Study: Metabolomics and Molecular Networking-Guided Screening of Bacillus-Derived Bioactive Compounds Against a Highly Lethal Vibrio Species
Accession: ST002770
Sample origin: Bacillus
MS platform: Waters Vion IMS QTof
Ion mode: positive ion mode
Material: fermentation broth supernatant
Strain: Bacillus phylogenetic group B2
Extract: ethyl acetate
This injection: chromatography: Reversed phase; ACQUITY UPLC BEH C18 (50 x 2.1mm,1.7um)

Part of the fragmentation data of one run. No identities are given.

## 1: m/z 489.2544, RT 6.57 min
354.189	999
467.273	316
254.136	192
186.150	94
489.255	48
276.118	41

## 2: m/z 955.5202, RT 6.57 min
489.255	999
955.520	624
927.522	434
911.543	401
483.239	325
399.285	267
186.150	188
445.292	150
949.503	148
214.144	136
933.535	97
943.493	86
427.280	75
499.209	50
729.349	46
505.226	43

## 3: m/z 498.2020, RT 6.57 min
354.189	999
467.273	316
254.136	192
489.255	48
276.118	41

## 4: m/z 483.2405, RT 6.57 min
354.189	999
467.273	316
254.136	192
276.118	41

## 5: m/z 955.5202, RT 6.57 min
949.503	999
490.258	881
927.522	684
484.242	264
469.278	235
505.225	213
240.122	132
545.212	130
911.543	121
489.223	109
214.144	104
672.275	99
365.155	91
314.197	91
369.169	88
951.512	87
419.141	86
354.052	81
226.115	72
487.133	64
833.456	63
361.075	61

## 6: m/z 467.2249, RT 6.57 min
354.189	999
254.136	192
186.150	94
72.081	41
276.118	41

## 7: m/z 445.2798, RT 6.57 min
354.189	999
254.136	192
186.150	94
72.081	41
276.118	41

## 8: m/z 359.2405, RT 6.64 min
359.240	999

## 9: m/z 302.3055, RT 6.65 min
268.263	999
302.305	513

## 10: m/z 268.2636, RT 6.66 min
268.263	999

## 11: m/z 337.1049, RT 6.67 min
277.254	999

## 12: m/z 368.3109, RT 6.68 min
284.295	999
346.334	157
368.311	58

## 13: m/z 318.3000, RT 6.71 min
284.295	999
270.278	68

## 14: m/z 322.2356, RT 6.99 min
98.984	999

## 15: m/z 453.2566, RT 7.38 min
151.033	999

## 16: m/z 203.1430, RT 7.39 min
155.086	999
170.109	434
141.072	254

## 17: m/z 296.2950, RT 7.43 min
281.296	999

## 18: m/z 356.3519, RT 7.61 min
356.352	999
338.343	550

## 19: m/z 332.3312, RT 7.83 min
240.270	999

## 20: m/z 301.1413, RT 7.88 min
301.141	999

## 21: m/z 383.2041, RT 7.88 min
217.054	999

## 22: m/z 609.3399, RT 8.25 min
609.340	999
177.128	6

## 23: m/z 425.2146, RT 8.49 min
425.215	999
365.196	658

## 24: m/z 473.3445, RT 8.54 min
473.345	999

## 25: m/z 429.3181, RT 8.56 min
429.319	999
385.292	455

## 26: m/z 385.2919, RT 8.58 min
385.292	999

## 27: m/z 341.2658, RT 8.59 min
341.265	999

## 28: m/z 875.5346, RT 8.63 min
875.535	999

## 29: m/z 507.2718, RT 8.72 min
507.272	999

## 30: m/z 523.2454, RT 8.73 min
507.272	999

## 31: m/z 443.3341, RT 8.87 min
443.334	999
399.309	360

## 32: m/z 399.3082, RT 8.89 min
399.309	999

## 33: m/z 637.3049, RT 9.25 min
581.243	999
525.180	664
393.087	113
585.531	72

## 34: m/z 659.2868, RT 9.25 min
659.288	999
637.306	110
495.269	29
551.634	28
465.219	22

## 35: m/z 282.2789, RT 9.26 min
252.877	999

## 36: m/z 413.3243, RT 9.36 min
413.324	999
149.024	223
226.952	82

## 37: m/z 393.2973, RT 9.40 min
251.047	999
310.927	584
388.852	440

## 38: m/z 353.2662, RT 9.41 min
295.194	999

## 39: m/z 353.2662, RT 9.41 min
353.266	999
226.952	57
295.195	43
301.142	28
308.295	20

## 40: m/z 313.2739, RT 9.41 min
295.194	999

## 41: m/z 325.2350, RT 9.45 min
252.876	999

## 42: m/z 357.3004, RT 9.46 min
283.264	999

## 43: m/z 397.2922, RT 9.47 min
283.264	999

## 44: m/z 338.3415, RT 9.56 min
158.965	999
280.896	424

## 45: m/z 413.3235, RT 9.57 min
413.324	999
252.878	99
369.300	78
184.889	62

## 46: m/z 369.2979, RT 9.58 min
369.298	999
252.878	874
280.896	325

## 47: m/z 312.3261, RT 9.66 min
312.327	999

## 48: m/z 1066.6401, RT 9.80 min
1044.658	999
1022.677	400
685.450	241
1066.639	209
1030.642	104
1004.664	69
455.286	33

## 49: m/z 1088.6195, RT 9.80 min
1044.658	999
1022.677	400
1066.639	209
1088.622	156
1004.664	69

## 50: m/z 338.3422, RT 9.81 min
158.965	999
200.953	550
320.865	451

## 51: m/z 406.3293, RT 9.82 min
158.965	999
320.865	451
310.928	309
323.158	188
355.149	181
360.325	156

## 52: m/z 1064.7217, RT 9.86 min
1064.723	999
1044.585	39
737.549	36
1048.671	34
560.521	31
933.634	22
836.604	19
925.614	15
1006.657	14
905.646	13
1032.709	12
606.446	12
1053.634	11
1043.675	11
1016.781	10
551.504	10
1015.787	9
906.623	7
797.529	6
952.630	6

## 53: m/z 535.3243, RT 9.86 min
535.325	999
485.357	192
509.350	152
519.261	138
404.916	124
417.249	91
485.353	72
525.392	72
528.386	61
511.296	60
533.385	43

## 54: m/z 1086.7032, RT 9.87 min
1086.705	999
1064.723	383
1072.690	17
737.549	14
1048.671	13
560.521	12

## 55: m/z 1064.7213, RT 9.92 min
647.422	999
857.658	631
559.517	450
1046.669	437
1058.674	343
965.651	296
891.579	276
909.640	247
406.331	218
937.597	177
1036.704	146
1048.720	145
851.387	126
1061.623	124
624.462	120
1047.676	119
951.637	111
863.577	111
1062.632	101
369.201	99
877.725	98
577.520	92

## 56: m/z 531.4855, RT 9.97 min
531.488	999
254.248	243
257.268	76
519.264	63
388.251	37
404.915	29
523.218	22
499.288	20
517.466	20
491.375	20
505.353	17
299.305	16

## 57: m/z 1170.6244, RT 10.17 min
1058.673	999
1036.691	467
1080.654	178
1102.637	123
1018.680	98
1124.618	31

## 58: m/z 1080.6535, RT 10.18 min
1058.673	999
1036.691	467
685.450	219
1080.654	178
1018.680	98
1044.657	89
667.438	40

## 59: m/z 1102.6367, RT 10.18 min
1058.673	999
1102.637	123

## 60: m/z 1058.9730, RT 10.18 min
1036.691	999
1018.680	210
1044.657	189
937.623	62
709.510	49
905.596	48
596.427	45
1008.696	39
483.344	32
923.607	31
877.602	30

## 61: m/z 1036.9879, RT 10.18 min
685.450	999
1018.680	448
667.438	181
937.623	132
455.286	130
709.510	103
905.596	103
596.427	97
1008.696	83
1023.678	75
483.344	68
923.607	66
877.602	64
808.581	45
578.416	44
568.371	43
806.526	37
699.466	36
554.355	32
465.333	32
582.411	32
824.538	31

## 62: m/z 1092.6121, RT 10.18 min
1058.673	999
1036.691	467
685.450	219
1080.654	178
1018.680	98
1044.657	89
667.438	40

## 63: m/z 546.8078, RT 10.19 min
359.241	999
499.228	375
439.224	327
378.760	252
488.288	236
387.245	203
386.742	185
379.267	180
441.246	177
525.290	155
508.291	154
516.296	146
